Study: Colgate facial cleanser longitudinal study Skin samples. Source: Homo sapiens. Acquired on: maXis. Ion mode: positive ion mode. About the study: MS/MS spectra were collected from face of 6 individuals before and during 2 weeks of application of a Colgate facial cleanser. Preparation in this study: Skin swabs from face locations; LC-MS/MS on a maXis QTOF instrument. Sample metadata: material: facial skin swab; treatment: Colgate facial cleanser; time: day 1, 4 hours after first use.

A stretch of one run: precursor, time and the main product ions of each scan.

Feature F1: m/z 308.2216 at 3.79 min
[79.0496,6.83] | [127.1137,6.65] | [159.1136,6.19] | [165.1206,5.17] | [179.1015,4.90] | [184.0738,6.00] | [189.0225,5.63] | [191.1866,4.80] | [271.1752,7.39] | [289.1933,5.26] | [290.2133,15.33] | [291.1876,5.73] | [291.2137,7.48] | [308.2225,100.00]

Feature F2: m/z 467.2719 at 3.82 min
[111.0791,8.27] | [121.0623,8.90] | [123.0814,8.06] | [139.0525,18.96] | [178.1062,10.05] | [201.1353,7.96] | [234.1574,7.96] | [251.1221,15.81] | [309.1680,12.04] | [411.2612,10.16] | [448.2415,7.43] | [449.2502,9.63] | [465.2545,34.77] | [467.2736,100.00]

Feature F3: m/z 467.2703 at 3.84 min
[112.0833,6.70] | [121.0401,13.18] | [139.0540,8.14] | [187.1108,6.35] | [211.1370,6.00] | [231.1272,7.24] | [251.1234,13.73] | [325.1595,6.07] | [433.2623,5.80] | [447.2542,6.97] | [449.2389,9.80] | [465.1985,5.66] | [465.2521,30.64] | [467.2762,100.00]

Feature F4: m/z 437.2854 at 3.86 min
[99.0454,4.43] | [133.0845,4.05] | [137.0609,5.57] | [165.0918,5.38] | [172.0515,4.00] | [209.0814,4.24] | [327.1989,4.62] | [401.2379,4.09] | [417.2624,4.57] | [419.2385,5.71] | [419.2732,8.42] | [435.2318,16.37] | [435.2748,15.33] | [437.2897,100.00]

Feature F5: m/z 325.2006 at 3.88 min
[113.0558,53.27] | [115.0718,34.55] | [125.0623,36.99] | [127.0662,31.71] | [167.1111,39.01] | [176.0765,42.68] | [195.1020,31.30] | [199.1324,32.93] | [223.1669,33.74] | [263.1767,32.52] | [305.1353,30.08] | [307.1300,30.88] | [307.1852,100.00] | [323.1436,35.77]

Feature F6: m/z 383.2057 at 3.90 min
[99.0443,100.00] | [119.0553,25.42] | [167.1106,22.60] | [175.0503,22.88] | [197.1271,22.88] | [199.1012,28.25] | [207.1377,36.45] | [349.2030,25.71] | [365.1584,22.88] | [365.2321,37.57] | [365.2682,23.17] | [381.1236,35.30] | [381.1885,30.52] | [381.2173,28.81]

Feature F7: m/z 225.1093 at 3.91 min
[95.0481,10.46] | [99.0796,10.91] | [109.0678,6.43] | [133.1002,11.36] | [141.9513,7.18] | [169.1311,6.58] | [208.1620,4.33] | [209.1537,10.46] | [225.1061,100.00]

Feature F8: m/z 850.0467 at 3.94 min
[175.1085,8.84] | [179.0792,6.62] | [183.0825,9.80] | [183.1154,6.93] | [187.1120,7.82] | [193.0887,6.17] | [193.1183,6.93] | [237.1252,7.51] | [333.2029,5.92] | [655.9701,11.26] | [675.9807,11.51] | [808.0046,100.00] | [809.0115,19.71] | [850.0515,43.31]

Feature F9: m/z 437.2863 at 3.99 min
[97.1009,3.34] | [101.0948,3.54] | [155.0523,3.29] | [165.0935,3.69] | [171.1192,4.23] | [218.1122,3.54] | [231.1649,4.37] | [248.1344,3.59] | [356.2445,4.03] | [392.1670,3.44] | [399.2587,3.83] | [420.2909,3.83] | [435.2624,18.87] | [437.2878,100.00]

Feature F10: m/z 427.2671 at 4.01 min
[95.0477,13.43] | [129.0894,13.60] | [153.0897,16.25] | [169.0831,16.25] | [193.1236,11.94] | [221.0846,11.77] | [230.1308,12.27] | [255.0799,14.43] | [271.1974,12.77] | [324.1310,26.03] | [325.2033,11.28] | [395.2840,14.26] | [407.2431,12.10] | [427.2639,100.00]

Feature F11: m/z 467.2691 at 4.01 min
[121.0415,8.94] | [167.0649,8.84] | [229.1405,15.34] | [251.1247,25.20] | [261.1665,12.60] | [293.1393,12.19] | [309.1660,11.79] | [431.2696,14.54] | [433.2579,10.27] | [449.2662,9.75] | [450.2858,8.84] | [465.2407,20.32] | [465.2834,12.19] | [467.2667,100.00]

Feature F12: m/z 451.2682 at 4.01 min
[135.0470,6.41] | [225.1118,7.20] | [229.1464,10.45] | [245.1407,6.89] | [324.1538,9.19] | [335.1913,15.04] | [336.1711,7.13] | [376.2075,10.05] | [392.2427,8.71] | [431.2593,7.68] | [433.2601,9.90] | [435.2622,8.55] | [449.2599,19.64] | [451.2672,100.00]

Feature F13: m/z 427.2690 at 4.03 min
[97.0658,31.15] | [99.0448,46.88] | [107.0826,27.91] | [125.0948,40.94] | [153.0578,24.93] | [161.0575,24.63] | [173.1317,22.25] | [181.0619,22.85] | [197.0145,29.37] | [249.1882,25.81] | [263.1641,26.12] | [393.2327,26.12] | [425.3112,33.52] | [427.2676,100.00]

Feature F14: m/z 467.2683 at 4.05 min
[127.1167,8.76] | [171.1042,6.28] | [189.1199,6.49] | [207.0973,7.54] | [211.1363,7.39] | [227.1314,6.23] | [251.1236,12.29] | [307.1562,4.91] | [309.1665,7.86] | [431.2627,4.86] | [449.2694,17.83] | [451.2200,5.17] | [465.2490,25.76] | [467.2713,100.00]

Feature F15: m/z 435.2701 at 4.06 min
[149.0592,7.86] | [157.0849,8.12] | [213.1120,8.46] | [227.1296,20.42] | [231.1240,34.91] | [245.1393,39.21] | [251.1235,6.31] | [383.2137,13.64] | [401.2139,35.86] | [402.2177,7.25] | [415.2455,7.05] | [417.2168,6.45] | [433.2460,21.90] | [435.2715,100.00]

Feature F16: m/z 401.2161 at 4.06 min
[107.0836,21.06] | [137.1339,14.15] | [167.1100,12.38] | [182.0936,11.58] | [187.0460,11.58] | [193.1280,13.99] | [213.1128,35.86] | [227.1286,24.91] | [258.1595,13.18] | [293.2078,16.72] | [365.2257,11.10] | [367.2142,14.79] | [381.2254,12.38] | [401.2113,100.00]

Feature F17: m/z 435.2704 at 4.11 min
[84.0812,4.93] | [104.0702,6.03] | [133.0836,7.56] | [163.0785,5.06] | [179.1474,7.01] | [215.1263,5.24] | [228.1366,4.87] | [287.1161,5.73] | [335.1802,7.37] | [377.2049,9.33] | [402.2178,5.24] | [417.2645,6.40] | [433.2545,9.63] | [435.2735,100.00]

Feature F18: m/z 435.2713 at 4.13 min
[156.1099,4.28] | [167.0700,4.39] | [190.1318,4.17] | [209.0819,6.55] | [217.1576,4.55] | [233.0720,3.89] | [278.1855,5.11] | [303.0820,3.94] | [319.1489,9.55] | [401.2150,9.50] | [417.1757,4.39] | [417.2558,7.66] | [433.2588,14.71] | [435.2696,100.00]

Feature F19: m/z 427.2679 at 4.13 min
[99.0030,70.28] | [133.1024,66.98] | [143.1033,75.21] | [149.1014,70.28] | [210.1064,59.52] | [211.1348,71.91] | [245.1427,100.00] | [279.1964,59.52] | [367.2160,59.52] | [377.2647,74.40] | [393.2247,67.79] | [393.2661,71.10] | [411.2309,64.49] | [425.2086,71.91]

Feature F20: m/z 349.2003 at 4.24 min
[97.0611,82.55] | [101.0566,65.06] | [109.0638,63.15] | [156.0706,61.19] | [203.1431,64.08] | [213.1754,57.32] | [217.1314,63.15] | [231.0978,100.00] | [258.1720,67.02] | [293.2137,94.21] | [333.1981,57.32] | [333.2621,69.91] | [333.2920,59.23] | [347.1826,62.17]

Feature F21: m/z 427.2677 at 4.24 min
[141.0577,32.28] | [143.1090,37.06] | [144.1133,54.98] | [149.0576,56.15] | [209.1489,64.16] | [211.1377,60.94] | [223.1355,33.47] | [271.1567,34.25] | [287.1960,34.25] | [367.0729,33.86] | [393.2100,54.98] | [393.2682,36.25] | [425.2473,63.33] | [427.2625,100.00]

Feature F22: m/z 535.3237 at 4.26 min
[89.0571,9.76] | [177.0588,11.21] | [207.1395,13.38] | [209.0734,11.80] | [235.0978,9.28] | [240.0701,9.76] | [325.2971,9.40] | [377.2309,10.48] | [387.2619,11.80] | [391.2449,12.05] | [477.2780,9.40] | [517.3047,14.10] | [533.3083,33.74] | [535.3220,100.00]

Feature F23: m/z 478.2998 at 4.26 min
[151.0335,84.17] | [163.1168,73.29] | [177.1107,92.09] | [191.0707,93.08] | [203.1433,97.03] | [233.1599,72.30] | [247.1352,88.13] | [258.1703,69.33] | [267.1076,71.31] | [344.1888,89.12] | [443.2665,100.00] | [445.2191,73.29] | [459.3105,82.19] | [476.2722,85.16]

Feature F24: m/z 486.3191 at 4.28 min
[89.0579,60.84] | [125.0955,33.42] | [143.1056,100.00] | [151.1127,32.52] | [177.1145,36.45] | [227.1271,78.32] | [245.1359,63.23] | [433.2497,32.52] | [451.2646,49.10] | [467.3106,35.84] | [469.3003,67.19] | [470.3064,31.62] | [471.2593,61.77] | [484.2805,31.03]

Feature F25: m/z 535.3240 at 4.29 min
[91.0566,26.91] | [127.0045,26.91] | [153.0545,26.58] | [179.0653,30.91] | [215.1863,23.93] | [228.1682,31.23] | [233.1480,24.93] | [241.1549,27.58] | [323.1744,25.58] | [335.1866,50.18] | [411.1634,24.26] | [419.2383,36.88] | [481.3107,24.93] | [533.2993,100.00]

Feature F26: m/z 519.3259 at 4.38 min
[133.0861,28.64] | [137.0573,8.33] | [193.0835,10.21] | [204.0689,9.21] | [221.1507,9.88] | [248.1423,9.77] | [319.1529,7.99] | [459.2735,10.10] | [481.2757,8.99] | [483.3136,16.20] | [515.2931,7.99] | [517.2082,8.65] | [517.2955,13.99] | [519.3279,100.00]

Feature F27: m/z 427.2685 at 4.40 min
[142.0978,54.20] | [143.1117,84.18] | [163.0802,85.01] | [179.1179,69.19] | [239.1317,64.19] | [249.1849,56.70] | [267.1650,61.69] | [293.2115,64.19] | [357.1077,58.36] | [409.2667,75.85] | [410.2562,84.18] | [411.2402,87.51] | [425.2516,100.00] | [427.2666,70.02]

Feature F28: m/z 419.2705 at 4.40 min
[111.0805,69.29] | [111.1187,55.10] | [126.1000,57.49] | [173.0547,56.71] | [175.0929,51.96] | [195.1357,57.49] | [227.1262,51.18] | [233.0792,60.63] | [245.1445,68.51] | [290.1553,59.06] | [399.1391,51.18] | [400.1905,50.39] | [401.2657,72.43] | [417.2216,100.00]

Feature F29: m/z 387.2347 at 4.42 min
[106.0394,24.49] | [125.0961,31.49] | [165.0924,22.45] | [189.1128,33.81] | [209.1212,23.03] | [211.1306,55.96] | [213.1125,25.07] | [277.1862,22.16] | [293.2134,24.19] | [353.2275,33.52] | [361.1881,22.45] | [371.2567,26.54] | [385.2264,22.45] | [387.2311,100.00]

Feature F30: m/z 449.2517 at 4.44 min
[93.0685,11.77] | [181.0526,12.21] | [215.1506,18.09] | [223.0940,10.14] | [249.1404,10.74] | [261.0621,11.91] | [278.1415,9.85] | [279.1570,12.94] | [301.2167,11.61] | [351.2175,13.09] | [406.6990,12.06] | [431.2536,26.61] | [447.2452,36.62] | [449.2497,100.00]

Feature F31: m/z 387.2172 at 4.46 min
[107.0844,10.01] | [109.0333,7.81] | [136.0925,6.26] | [151.0621,7.40] | [155.1042,6.43] | [166.0645,7.24] | [167.1108,7.16] | [169.1017,5.94] | [173.0953,6.99] | [257.1232,5.94] | [309.1167,6.35] | [324.2173,6.59] | [385.1886,6.35] | [387.2190,100.00]

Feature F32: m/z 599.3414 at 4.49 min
[89.0590,4.87] | [133.0806,14.10] | [155.0742,4.22] | [179.0660,4.78] | [219.1213,6.59] | [257.1363,4.45] | [265.1712,4.64] | [271.1763,4.27] | [289.1830,4.45] | [311.1667,100.00] | [312.1703,17.63] | [313.1568,7.79] | [313.1723,6.08] | [597.3638,5.70]

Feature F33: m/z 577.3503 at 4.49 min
[83.0474,9.46] | [89.0588,9.27] | [149.0932,8.20] | [181.0510,11.80] | [221.1343,13.27] | [251.1231,10.63] | [253.1620,9.66] | [271.1713,58.35] | [272.1762,23.02] | [289.1839,100.00] | [290.1896,13.76] | [336.1951,8.29] | [441.2110,11.51] | [575.3192,32.20]

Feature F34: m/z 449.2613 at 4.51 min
[120.0770,16.61] | [241.1433,28.78] | [259.1519,25.07] | [351.2167,15.28] | [411.2398,15.28] | [429.2565,27.44] | [430.2514,20.18] | [430.2827,16.76] | [431.2511,18.85] | [433.2611,14.10] | [447.2299,24.33] | [447.2662,15.72] | [447.3019,16.76] | [449.2607,100.00]

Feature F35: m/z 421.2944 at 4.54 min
[109.0628,5.45] | [170.1240,5.08] | [224.1665,5.71] | [234.1131,4.64] | [238.1418,4.33] | [249.1454,5.89] | [251.1270,5.27] | [253.0531,4.07] | [253.1544,5.83] | [360.1599,4.39] | [403.2918,5.64] | [419.2341,15.80] | [419.2750,23.57] | [421.2910,100.00]

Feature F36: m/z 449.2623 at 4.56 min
[109.1024,7.15] | [125.0918,6.60] | [199.1443,6.70] | [245.1386,11.68] | [264.1728,6.79] | [273.0996,11.40] | [294.2100,8.87] | [306.1857,6.60] | [309.1777,7.78] | [325.2059,9.77] | [431.2470,11.13] | [433.2667,8.33] | [447.2401,6.97] | [449.2632,100.00]

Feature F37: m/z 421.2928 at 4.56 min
[109.0991,4.97] | [127.0736,6.97] | [141.0891,5.31] | [153.0991,7.06] | [205.0859,6.97] | [305.1779,4.97] | [339.2234,7.06] | [361.1935,4.97] | [401.2758,6.27] | [405.2328,5.23] | [419.2053,7.40] | [419.2411,20.91] | [419.2748,29.00] | [421.2900,100.00]

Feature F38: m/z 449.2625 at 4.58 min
[125.0954,6.00] | [139.0479,5.82] | [149.0597,9.70] | [183.0995,7.59] | [213.1185,6.62] | [225.0800,7.06] | [293.1373,6.26] | [309.1571,6.88] | [333.2098,7.23] | [339.2109,6.44] | [413.2827,7.50] | [433.2638,18.79] | [447.2481,9.44] | [449.2625,100.00]

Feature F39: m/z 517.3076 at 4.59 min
[149.0641,32.57] | [161.0960,40.31] | [174.0665,30.22] | [255.1802,30.22] | [317.1818,31.01] | [453.2938,37.99] | [466.3528,31.01] | [473.3151,30.62] | [479.3306,31.40] | [481.3520,33.72] | [483.3520,40.70] | [515.2809,44.58] | [515.3103,35.28] | [517.3029,100.00]

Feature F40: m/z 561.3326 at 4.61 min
[123.0815,71.42] | [143.1083,57.16] | [183.1005,62.88] | [186.0956,59.07] | [201.1229,57.16] | [253.1421,100.00] | [256.1894,66.70] | [257.0627,55.25] | [261.1359,60.98] | [269.1828,61.93] | [304.2062,56.20] | [340.2069,76.19] | [540.3691,66.70] | [559.3409,80.01]

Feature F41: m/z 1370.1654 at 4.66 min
[183.1740,6.71] | [240.2295,87.84] | [241.2361,19.23] | [279.1603,4.57] | [343.2959,100.00] | [344.2976,39.55] | [365.2709,8.23] | [685.5839,48.68] | [686.5819,21.23] | [687.5889,11.48] | [707.5598,5.33] | [1027.8737,15.00] | [1028.8918,8.02] | [1029.8644,6.57]

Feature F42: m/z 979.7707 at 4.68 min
[240.2325,100.00] | [241.2381,20.81] | [343.2962,55.91] | [344.2963,15.25] | [685.5864,35.94] | [686.5873,18.07] | [687.5830,5.98]

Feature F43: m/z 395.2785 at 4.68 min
[105.0711,100.00] | [126.0982,53.98] | [145.0275,53.98] | [181.1164,56.36] | [196.1764,56.36] | [208.1498,69.08] | [225.1113,61.12] | [277.2156,61.94] | [291.1908,85.73] | [333.1380,61.12] | [359.2228,63.49] | [359.2595,73.06] | [377.2648,79.41] | [378.2680,58.74]

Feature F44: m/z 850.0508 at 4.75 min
[230.9251,4.29] | [291.2024,6.08] | [319.9345,9.17] | [431.9428,4.79] | [543.9564,12.16] | [563.9791,7.14] | [675.9808,10.37] | [808.0022,100.00] | [809.0034,19.51] | [850.0499,35.89]

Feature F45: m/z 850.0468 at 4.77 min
[319.9364,6.96] | [675.9882,13.68] | [808.0019,100.00] | [809.0025,10.12] | [850.0432,30.49]

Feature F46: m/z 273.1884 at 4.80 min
[107.0830,36.99] | [112.0963,44.53] | [117.0538,100.00] | [119.0839,45.90] | [131.1309,37.67] | [156.1122,34.94] | [178.1286,30.13] | [189.1318,26.71] | [197.0827,41.09] | [225.1803,37.67] | [237.1791,35.62] | [249.2403,29.44] | [271.2743,39.72] | [273.1848,97.95]

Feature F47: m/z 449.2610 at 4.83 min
[101.0227,9.84] | [123.0442,9.58] | [153.0932,9.05] | [163.0756,10.24] | [234.1197,9.17] | [241.1750,9.17] | [265.1557,8.51] | [299.2448,8.91] | [315.0465,8.91] | [413.2590,16.76] | [431.2495,38.96] | [432.2596,30.86] | [447.2733,17.42] | [449.2656,100.00]

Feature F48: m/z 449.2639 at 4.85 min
[115.0792,12.07] | [121.0391,9.68] | [137.0984,8.43] | [156.0587,8.54] | [163.0727,9.68] | [261.1443,11.05] | [275.2078,12.52] | [297.2204,9.00] | [413.2419,9.23] | [431.2500,11.61] | [447.2242,9.91] | [447.2638,10.14] | [447.3014,10.36] | [449.2625,100.00]

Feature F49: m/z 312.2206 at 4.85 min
[83.0850,100.00] | [99.0439,36.04] | [99.0790,62.94] | [111.0772,38.06] | [149.0598,44.68] | [155.1093,43.14] | [178.1240,38.06] | [183.1327,36.55] | [233.1522,42.14] | [277.2178,43.14] | [293.2104,62.94] | [295.2269,48.73] | [310.1741,44.68] | [310.2442,36.55]

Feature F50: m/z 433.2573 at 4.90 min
[121.1013,28.01] | [165.1286,24.76] | [175.1526,26.05] | [177.0882,24.43] | [183.1113,28.99] | [191.1156,28.01] | [211.0293,25.74] | [234.1498,24.43] | [265.1308,28.34] | [343.2626,30.63] | [403.0967,39.41] | [431.2336,28.67] | [431.2603,40.41] | [433.2545,100.00]

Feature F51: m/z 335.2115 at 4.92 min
[93.0704,9.89] | [97.1036,15.95] | [125.0975,8.72] | [161.0950,8.86] | [171.1376,100.00] | [172.1361,17.72] | [173.1443,8.57] | [177.1275,9.31] | [228.1382,10.49] | [255.2192,10.63] | [265.1783,9.75] | [301.2274,8.86] | [316.2207,9.60] | [326.2046,13.44]

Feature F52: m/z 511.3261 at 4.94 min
[123.0794,33.13] | [143.1102,100.00] | [171.1394,63.77] | [180.1533,29.10] | [201.1116,27.86] | [205.1582,46.44] | [211.1393,26.00] | [223.1315,37.45] | [263.1699,28.78] | [279.0914,26.00] | [322.1530,27.25] | [368.1484,27.56] | [493.3071,36.84] | [497.3283,60.06]

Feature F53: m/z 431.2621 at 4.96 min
[111.0759,14.14] | [116.0714,13.50] | [143.1096,19.41] | [167.1064,16.25] | [177.1655,20.25] | [229.1464,20.04] | [265.1585,15.19] | [380.3062,16.03] | [389.1123,25.32] | [395.2785,21.73] | [413.2700,17.50] | [415.2479,28.27] | [429.2336,20.25] | [431.2661,100.00]

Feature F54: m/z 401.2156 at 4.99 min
[128.1343,37.82] | [139.0667,27.47] | [145.0474,31.08] | [147.1160,33.15] | [201.1694,33.67] | [221.1142,38.33] | [271.1581,37.82] | [281.1930,45.07] | [303.1357,28.49] | [328.2391,30.05] | [332.2206,27.47] | [349.1782,32.64] | [399.2498,72.56] | [401.2180,100.00]

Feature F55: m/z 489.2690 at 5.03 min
[99.0409,10.33] | [125.0941,7.97] | [143.1037,10.62] | [147.0656,7.87] | [225.1156,7.97] | [234.0503,7.77] | [247.0953,8.16] | [309.1602,7.97] | [409.3117,7.18] | [443.2697,8.36] | [487.2617,11.31] | [487.2962,7.57] | [487.3483,10.72] | [489.2666,100.00]

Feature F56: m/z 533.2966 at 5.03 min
[189.1245,4.06] | [233.1166,3.41] | [249.1429,7.67] | [259.1791,3.83] | [265.1495,4.48] | [291.1902,3.65] | [475.2862,5.86] | [495.3482,5.12] | [514.3568,3.79] | [530.3451,3.60] | [531.2531,3.74] | [531.2969,9.42] | [531.3471,9.14] | [533.2919,100.00]

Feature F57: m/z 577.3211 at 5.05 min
[134.1049,3.63] | [149.1346,3.59] | [211.0929,4.47] | [221.1529,3.54] | [249.1112,4.19] | [299.1606,5.22] | [377.1882,5.87] | [413.3104,3.40] | [419.2406,3.63] | [519.3127,15.60] | [521.3471,3.40] | [574.3196,3.59] | [575.3370,8.15] | [577.3217,100.00]

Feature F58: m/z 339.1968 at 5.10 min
[104.9591,39.99] | [168.1340,48.39] | [179.1391,37.42] | [189.1629,40.64] | [195.1450,44.50] | [249.1538,63.88] | [277.2141,63.88] | [295.2270,63.23] | [304.2067,43.88] | [320.0434,44.50] | [320.2234,38.72] | [321.2150,59.98] | [323.2667,56.12] | [337.1032,100.00]

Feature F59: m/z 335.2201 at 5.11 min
[95.0478,22.89] | [184.1242,16.61] | [191.1497,26.95] | [193.1617,18.18] | [215.0727,16.93] | [219.1357,21.31] | [221.1179,20.37] | [225.1181,18.18] | [289.1833,16.93] | [299.2853,18.49] | [315.2044,18.18] | [319.1900,16.61] | [333.1720,20.07] | [335.2160,100.00]

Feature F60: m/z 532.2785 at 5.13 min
[109.0650,35.62] | [143.0344,50.59] | [173.1302,40.99] | [191.0692,38.70] | [192.0768,34.47] | [225.0069,78.17] | [226.0128,41.77] | [227.1267,39.09] | [263.1037,51.32] | [337.1430,42.53] | [375.0995,72.02] | [455.2632,35.62] | [515.2480,100.00] | [532.2845,61.67]

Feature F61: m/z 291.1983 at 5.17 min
[149.0963,21.17] | [153.0939,28.47] | [161.0940,23.72] | [162.1010,25.17] | [189.1700,35.40] | [217.1584,36.50] | [237.1646,27.00] | [245.1520,76.27] | [246.1611,35.77] | [248.0649,33.57] | [254.2249,29.20] | [259.1764,88.33] | [274.1793,21.90] | [291.2016,100.00]

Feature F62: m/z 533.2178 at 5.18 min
[161.0932,40.50] | [171.1338,24.76] | [179.1124,29.59] | [221.2332,27.98] | [230.2488,38.57] | [239.1944,28.93] | [280.2628,25.39] | [331.2219,31.20] | [375.1657,25.73] | [419.2532,27.00] | [517.3439,27.98] | [531.2968,25.39] | [531.3210,25.07] | [533.2155,100.00]

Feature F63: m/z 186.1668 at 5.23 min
[85.0991,14.33] | [114.0907,30.30] | [115.0938,16.28] | [119.0793,21.83] | [128.1075,100.00] | [142.1245,47.88] | [145.9266,19.87] | [153.0566,20.52] | [154.1224,18.90] | [169.0010,16.28] | [170.1581,20.19] | [181.1248,14.98] | [182.1574,74.90] | [186.1667,23.45]

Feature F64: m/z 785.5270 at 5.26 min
[268.2636,100.00] | [269.2716,10.46] | [371.3262,88.43] | [372.3307,20.25]

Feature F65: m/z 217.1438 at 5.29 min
[183.1065,12.70] | [184.1410,9.19] | [201.1142,11.82] | [217.1459,100.00]

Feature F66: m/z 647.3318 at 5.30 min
[81.0718,21.92] | [177.1099,26.86] | [225.0093,59.72] | [226.0036,54.59] | [229.2140,62.40] | [273.2438,36.47] | [313.0551,23.05] | [321.1069,29.08] | [337.1756,24.39] | [357.0811,76.51] | [467.3597,37.13] | [507.1740,31.98] | [645.3342,24.16] | [647.3269,100.00]

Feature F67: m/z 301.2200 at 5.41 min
[95.0868,6.60] | [117.0565,9.60] | [119.0864,6.72] | [121.1069,6.36] | [125.1010,7.92] | [145.1059,11.65] | [165.0786,8.16] | [221.2317,8.28] | [233.1373,9.36] | [235.2160,8.88] | [249.1889,8.52] | [267.2285,7.20] | [282.2799,18.48] | [301.2227,100.00]

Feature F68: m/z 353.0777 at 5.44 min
[105.0734,26.81] | [107.0808,11.60] | [147.1157,11.11] | [175.1127,21.02] | [179.1504,10.63] | [187.1340,11.83] | [194.1585,12.81] | [213.1179,11.60] | [233.2291,15.94] | [235.1666,11.35] | [259.2021,11.83] | [312.1648,17.40] | [351.2213,17.40] | [353.0759,100.00]

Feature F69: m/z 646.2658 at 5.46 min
[149.0596,98.83] | [150.0641,10.59] | [315.1222,100.00] | [316.1252,19.19] | [332.1483,26.27] | [333.1536,5.58] | [337.1045,21.83]

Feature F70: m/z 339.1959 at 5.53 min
[112.0529,7.55] | [159.1126,6.50] | [171.0828,6.21] | [187.1219,7.65] | [191.1429,6.12] | [192.1505,6.12] | [265.2070,6.40] | [288.1971,6.69] | [292.1962,7.36] | [299.1880,7.84] | [305.1680,6.60] | [317.1661,8.03] | [337.1037,28.30] | [339.1974,100.00]

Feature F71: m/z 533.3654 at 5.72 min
[105.0703,2.17] | [133.0808,6.98] | [159.1158,2.14] | [177.1094,2.92] | [283.1785,3.53] | [393.3242,17.71] | [394.3198,5.84] | [409.1986,2.29] | [437.3530,7.86] | [438.3575,3.41] | [454.3706,28.17] | [455.3749,10.00] | [531.3760,3.45] | [533.3647,100.00]

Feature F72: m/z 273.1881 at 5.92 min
[95.0868,3.04] | [97.0617,2.18] | [97.0965,2.24] | [107.0849,2.27] | [109.0989,3.14] | [111.1175,2.98] | [117.0683,2.75] | [125.9503,2.69] | [133.1005,3.97] | [205.1574,2.75] | [246.2012,3.17] | [257.1499,2.27] | [271.2240,13.16] | [273.1884,100.00]

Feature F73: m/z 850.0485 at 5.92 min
[299.9321,5.70] | [319.9340,4.25] | [359.9456,5.66] | [543.9646,5.00] | [563.9758,5.49] | [675.9786,16.14] | [808.0024,100.00] | [809.0060,19.15] | [850.0491,28.15]

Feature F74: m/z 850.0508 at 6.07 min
[227.9348,4.49] | [247.9393,5.04] | [255.2359,5.14] | [299.9300,5.82] | [359.9413,5.07] | [431.9573,4.80] | [471.9583,4.35] | [543.9592,7.88] | [655.9841,4.69] | [675.9841,13.54] | [808.0001,100.00] | [809.0092,17.98] | [850.0526,29.74]

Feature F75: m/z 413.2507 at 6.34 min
[97.1033,1.17] | [104.0758,1.19] | [139.1496,1.33] | [151.1177,1.26] | [199.1503,1.91] | [205.1202,1.29] | [231.0859,1.64] | [250.1556,1.26] | [253.2035,1.16] | [333.3007,2.85] | [377.2648,2.21] | [394.3590,2.54] | [395.3448,1.45] | [413.2506,100.00]

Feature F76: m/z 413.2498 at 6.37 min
[117.0585,4.80] | [160.1232,5.68] | [161.1353,4.04] | [177.1345,3.92] | [179.1009,3.98] | [201.1718,4.93] | [227.1380,3.79] | [251.2346,7.20] | [299.2169,4.93] | [365.2239,3.79] | [394.3299,5.11] | [398.3166,4.23] | [411.2968,4.93] | [413.2518,100.00]

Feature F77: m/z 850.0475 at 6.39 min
[166.0316,4.33] | [431.9495,5.44] | [543.9561,6.09] | [675.9734,9.69] | [808.0016,100.00] | [808.9998,16.92] | [850.0493,35.67]

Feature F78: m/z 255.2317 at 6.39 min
[139.1113,21.45] | [149.1360,25.07] | [155.1430,19.14] | [157.0830,17.82] | [171.1335,21.78] | [177.1573,22.11] | [180.1193,21.78] | [204.1851,19.80] | [205.1954,30.69] | [206.2086,37.30] | [209.1525,18.81] | [219.2054,21.45] | [237.2233,36.65] | [255.2285,100.00]

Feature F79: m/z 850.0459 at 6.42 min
[183.1126,5.75] | [227.9245,5.68] | [283.2692,6.82] | [303.2352,5.62] | [319.9291,5.81] | [324.3302,19.95] | [343.2213,7.20] | [359.9484,7.01] | [543.9694,10.73] | [635.9701,5.55] | [675.9890,19.76] | [808.0048,100.00] | [809.0073,18.05] | [850.0418,59.13]

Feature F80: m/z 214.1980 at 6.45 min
[93.0707,13.00] | [95.0878,91.02] | [101.0581,58.98] | [109.0953,100.00] | [111.0781,62.99] | [112.9886,64.99] | [128.1062,85.99] | [135.1097,52.98] | [142.1184,46.00] | [173.1524,68.02] | [177.1629,48.00] | [185.1711,37.99] | [195.1711,39.99] | [199.1606,39.99]

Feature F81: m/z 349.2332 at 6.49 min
[95.0227,4.49] | [149.9831,3.77] | [161.1360,4.36] | [165.0858,3.37] | [203.1818,3.43] | [237.2084,3.77] | [247.1084,3.63] | [277.0971,3.90] | [293.1938,4.49] | [308.2241,4.82] | [315.2395,11.49] | [331.2542,3.50] | [347.2244,24.63] | [349.2360,100.00]

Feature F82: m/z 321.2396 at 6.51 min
[81.0701,4.41] | [119.0836,5.57] | [175.1439,7.31] | [179.1420,4.64] | [193.2001,5.05] | [211.2043,11.49] | [273.1927,4.82] | [277.2164,5.92] | [285.2412,18.85] | [287.2404,4.12] | [303.2545,31.08] | [305.2519,5.16] | [319.2249,28.88] | [321.2383,100.00]

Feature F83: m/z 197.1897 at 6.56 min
[95.0866,89.94] | [97.1013,14.87] | [98.1051,11.34] | [109.1004,56.69] | [111.1146,8.55] | [123.1167,29.17] | [125.1353,9.48] | [139.1037,8.55] | [171.1072,11.90] | [179.1093,9.85] | [179.1791,100.00] | [197.1925,55.03]

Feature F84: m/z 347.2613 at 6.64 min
[106.0839,13.48] | [273.2195,9.38] | [301.2191,100.00] | [302.2263,21.39] | [310.2827,4.15] | [327.2984,4.20] | [329.2680,4.20] | [345.3189,20.80] | [347.2580,48.19]

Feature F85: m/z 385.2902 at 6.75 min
[95.0853,30.81] | [111.0817,28.91] | [215.1782,32.69] | [219.2164,23.22] | [222.1633,39.33] | [235.1322,35.08] | [243.1701,28.43] | [255.2276,21.33] | [291.1856,21.33] | [297.2768,88.15] | [324.2274,46.90] | [324.3244,100.00] | [325.3279,45.96] | [341.2066,28.91]

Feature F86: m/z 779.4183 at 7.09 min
[281.2463,1.32] | [441.2247,1.59] | [659.4661,9.27] | [660.4755,3.08] | [677.4886,1.51] | [678.4804,3.95] | [679.4865,2.98] | [680.4905,1.10] | [693.9927,3.34] | [699.5233,4.80] | [700.5281,1.62] | [736.0439,1.41] | [777.4651,1.71] | [779.4175,100.00]

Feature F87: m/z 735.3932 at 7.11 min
[177.1143,1.99] | [281.2450,4.76] | [313.2750,5.44] | [314.2797,2.00] | [339.2865,4.80] | [615.4424,7.37] | [616.4434,3.05] | [634.4573,2.95] | [635.4677,1.74] | [655.5010,6.96] | [656.4861,1.76] | [731.4511,1.66] | [732.4626,1.74] | [735.3918,100.00]

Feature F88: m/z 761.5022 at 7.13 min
[123.0835,1.16] | [177.1122,1.30] | [281.2463,1.89] | [339.2887,5.10] | [340.2938,2.60] | [419.2453,1.64] | [507.2795,1.67] | [677.4825,4.41] | [678.4830,6.57] | [679.4833,3.44] | [757.5479,1.71] | [758.5640,2.18] | [759.5405,1.60] | [761.5059,100.00]

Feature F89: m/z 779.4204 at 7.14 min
[133.0863,2.73] | [281.2433,2.71] | [389.2353,5.81] | [451.2718,2.80] | [659.4769,8.36] | [660.4734,4.00] | [677.4803,3.26] | [678.4824,5.91] | [679.4882,5.57] | [693.9934,8.71] | [699.5316,6.32] | [736.0342,3.37] | [777.4841,6.38] | [779.4178,100.00]

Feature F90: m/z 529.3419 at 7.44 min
[133.0873,6.27] | [177.1115,11.09] | [239.1490,14.82] | [449.3824,100.00] | [450.3847,25.55] | [451.3875,9.68]

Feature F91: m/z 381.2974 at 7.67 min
[123.0288,1.96] | [175.1474,1.92] | [177.1630,1.89] | [183.1766,1.92] | [197.0777,4.49] | [199.1660,2.40] | [239.2413,3.61] | [266.2173,2.02] | [273.2562,1.86] | [291.2683,4.96] | [321.3200,2.16] | [345.2888,2.46] | [379.2829,6.95] | [381.2986,100.00]
